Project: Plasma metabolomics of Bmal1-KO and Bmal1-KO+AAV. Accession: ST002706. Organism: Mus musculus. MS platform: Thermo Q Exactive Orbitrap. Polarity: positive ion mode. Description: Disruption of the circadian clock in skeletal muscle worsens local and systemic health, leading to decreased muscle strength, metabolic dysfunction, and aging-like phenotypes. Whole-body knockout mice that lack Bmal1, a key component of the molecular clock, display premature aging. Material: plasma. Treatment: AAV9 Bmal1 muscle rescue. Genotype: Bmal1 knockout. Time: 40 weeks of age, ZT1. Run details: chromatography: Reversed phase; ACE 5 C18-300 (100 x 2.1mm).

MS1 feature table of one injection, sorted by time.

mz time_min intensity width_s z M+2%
83.086 0.22 1.8e5 34 - -
95.086 0.22 1.8e5 36 - -
207.174 0.22 1.6e5 34 - -
121.101 0.22 1.4e5 36 - -
159.065 0.22 1.3e5 35 - -
123.044 0.23 1.0e6 30 - -
85.029 0.23 2.5e5 33 - -
135.117 0.23 1.3e5 35 - -
163.964 0.23 1.7e5 29 - -
183.080 0.23 1.5e5 35 - -
115.039 0.24 1.7e5 33 - -
107.086 0.24 1.2e5 35 - -
145.122 0.24 3.6e5 33 - -
89.060 0.25 3.5e5 32 1 -
103.076 0.25 2.7e5 30 - -
159.137 0.25 1.9e5 30 1 -
131.106 0.25 1.8e5 30 - -
119.034 0.25 1.4e5 30 - -
135.945 0.26 3.4e5 28 - -
163.111 0.26 3.4e5 32 - -
129.127 0.26 2.4e5 35 1 -
162.967 0.26 2.0e5 28 - -
107.951 0.26 1.3e5 28 - -
111.117 0.27 2.8e5 34 - -
117.091 0.28 3.8e5 31 - -
111.044 0.29 1.7e5 35 - -
151.111 0.29 2.8e5 35 1 -
179.106 0.30 1.2e5 38 - -
97.101 0.33 1.3e5 35 - -
137.132 0.35 3.2e5 33 - -
84.081 0.37 6.7e5 31 - -
106.992 0.40 1.4e5 23 - -
97.008 0.45 1.5e5 22 - -
125.002 0.51 1.4e5 23 - -
139.982 0.58 3.1e5 32 - -
156.042 0.59 9.0e5 31 - -
146.165 0.59 1.3e5 6 - -
97.029 0.60 3.4e5 33 - -
103.521 0.60 1.2e5 4 - -
107.049 0.61 7.4e5 33 1 -
355.068 0.61 2.7e5 33 - -
91.543 0.61 1.6e5 4 - -
105.034 0.61 1.4e5 35 - -
147.025 0.62 4.1e5 4 - -
101.026 0.62 1.5e5 3 - -
146.996 0.62 1.5e5 3 - -
177.024 0.62 1.4e5 4 - -
91.025 0.62 2.5e5 4 - -
94.045 0.62 2.4e5 4 - -
167.012 0.63 6.1e5 4 - -
243.996 0.63 1.8e5 3 - -
70.980 0.63 1.7e5 3 - -
96.531 0.63 1.2e5 3 - -
120.981 0.63 6.5e5 4 - -
171.992 0.63 4.7e5 4 - -
102.034 0.63 4.5e5 4 - -
71.030 0.63 3.0e5 4 - -
88.521 0.63 2.1e5 3 - -
90.020 0.63 1.7e5 4 - -
101.528 0.63 1.3e5 4 - -
72.009 0.63 1.3e5 3 - -
123.040 0.63 1.2e5 3 - -
93.016 0.63 1.2e5 3 - -
218.983 0.63 1.0e6 3 1 25
81.015 0.63 5.0e5 3 - -
73.532 0.63 3.6e5 3 - -
144.992 0.63 3.0e5 3 - -
142.035 0.63 2.7e5 4 - -
239.966 0.63 2.3e5 3 - -
261.005 0.63 2.3e5 3 1 -
84.012 0.63 1.9e5 3 - -
91.524 0.63 1.9e5 3 - -
86.026 0.63 1.8e5 3 - -
118.035 0.63 1.7e5 4 - -
159.013 0.63 1.6e5 4 - -
82.023 0.63 1.6e5 3 - -
124.024 0.63 1.3e5 3 - -
87.526 0.63 1.2e5 3 - -
72.081 0.63 1.2e5 3 - -
223.063 0.63 1.2e5 32 - -
176.022 0.63 1.2e5 4 - -
83.038 0.64 1.1e6 3 - -
82.014 0.64 1.0e6 3 - -
129.979 0.64 4.2e5 3 - -
100.033 0.64 3.1e5 4 - -
136.008 0.64 2.7e5 3 - -
257.976 0.64 1.6e5 3 - -
88.953 0.64 1.5e5 3 - -
83.015 0.64 1.5e5 3 - -
218.947 0.64 1.4e5 3 - -
124.500 0.64 1.2e5 3 - -
200.972 0.64 4.1e5 4 - -
89.108 0.64 3.2e5 3 - -
70.515 0.64 2.4e5 3 - -
102.022 0.64 2.0e5 3 - -
97.992 0.64 1.5e5 4 - -
161.011 0.64 1.4e5 4 - -
80.016 0.64 1.4e5 3 - -
174.991 0.64 1.4e5 4 - -
79.517 0.64 1.3e5 4 - -
84.038 0.64 1.2e5 3 - -
79.520 0.64 7.9e5 3 - -
123.014 0.64 7.8e5 4 1 19
174.024 0.64 7.7e5 4 1 -
241.999 0.64 6.0e5 3 1 -
91.054 0.64 3.4e5 3 - -
145.034 0.64 2.7e5 4 - -
198.939 0.64 2.5e5 3 - -
88.525 0.64 2.5e5 4 - -
169.045 0.64 2.5e5 4 - -
97.534 0.64 2.1e5 3 - -
73.065 0.64 2.0e5 34 - -
145.000 0.64 1.7e5 4 - -
162.007 0.64 1.6e5 4 - -
225.540 0.64 1.4e5 4 - -
89.545 0.64 1.2e5 3 - -
216.950 0.65 9.4e5 3 1 -
214.917 0.65 3.8e5 3 - -
129.052 0.65 2.8e5 37 1 -
116.071 0.65 1.9e5 2 - -
147.112 0.65 5.9e5 2 - -
157.083 0.65 4.2e5 4 - -
234.960 0.65 3.3e5 4 1 16
232.928 0.65 3.2e5 3 - -
130.086 0.65 1.9e5 2 - -
239.088 0.65 1.6e5 4 - -
171.099 0.65 1.4e5 4 - -
152.947 0.66 1.1e6 1 - -
334.913 0.66 3.3e5 1 1 -
266.927 0.66 2.9e5 1 - -
268.960 0.66 2.3e5 1 1 24
402.900 0.66 2.0e5 1 - -
282.904 0.66 1.8e5 1 - -
284.937 0.66 1.7e5 1 - -
318.936 0.66 1.7e5 1 - -
350.890 0.66 1.6e5 1 - -
136.969 0.66 1.3e5 1 - -
418.876 0.66 1.2e5 1 - -
408.918 0.67 4.6e5 1 1 16
170.957 0.67 3.7e5 1 - -
154.980 0.67 2.5e5 1 - -
476.905 0.67 2.2e5 1 1 -
612.880 0.67 1.3e5 1 - -
304.894 0.67 1.0e6 2 1 14
424.893 0.67 7.2e5 2 1 14
356.906 0.67 7.0e5 2 1 12
340.931 0.67 5.1e5 1 1 16
492.881 0.67 3.1e5 2 1 -
236.906 0.67 2.5e5 2 - -
560.868 0.67 2.4e5 2 1 -
508.855 0.67 2.3e5 2 - -
290.914 0.67 1.7e5 2 - -
696.843 0.67 1.6e5 2 - -
544.892 0.67 1.5e5 1 - -
289.919 0.67 1.4e5 2 - -
780.803 0.67 1.3e5 2 - -
764.829 0.67 1.1e5 1 - -
440.868 0.67 5.2e5 2 1 18
388.854 0.67 1.5e5 2 - -
141.088 0.68 4.4e5 4 - -
320.867 0.68 4.0e5 2 - -
372.881 0.68 3.8e5 2 - -
239.161 0.68 2.7e5 5 1 -
456.842 0.68 2.2e5 2 - -
644.829 0.68 1.9e5 2 1 21
628.854 0.68 1.7e5 2 - -
136.073 0.68 1.3e5 6 - -
524.830 0.68 1.2e5 2 - -
592.816 0.68 1.2e5 2 - -
576.842 0.68 1.7e5 2 - -
712.817 0.68 1.4e5 2 - -
838.837 0.68 1.8e5 2 - -
770.850 0.69 2.3e5 2 - -
922.798 0.69 2.0e5 2 - -
155.068 0.69 1.3e5 5 - -
396.080 0.69 1.3e5 3 - -
255.134 0.69 1.3e5 5 - -
650.848 0.69 1.0e6 2 1 12
718.836 0.69 8.7e5 2 1 11
802.797 0.69 8.3e5 2 1 18
566.887 0.69 6.2e5 2 1 -
786.823 0.69 5.3e5 2 1 12
634.874 0.69 4.3e5 2 1 -
702.861 0.69 4.1e5 2 1 -
185.041 0.69 1.5e5 5 - -
151.073 0.69 1.4e5 5 - -
810.782 0.69 1.3e5 1 - -
742.797 0.69 1.2e5 1 - -
750.783 0.69 9.7e5 2 1 25
498.900 0.69 9.4e5 2 - -
682.796 0.69 9.1e5 2 1 26
818.771 0.69 6.8e5 2 1 26
870.785 0.69 5.1e5 2 1 18
766.757 0.69 4.5e5 2 1 27
886.758 0.69 4.4e5 2 1 25
854.810 0.69 4.0e5 2 1 15
954.747 0.69 2.9e5 2 1 26
938.772 0.69 2.5e5 2 1 -
494.809 0.70 1.0e6 2 1 -
426.821 0.70 7.5e5 1 1 -
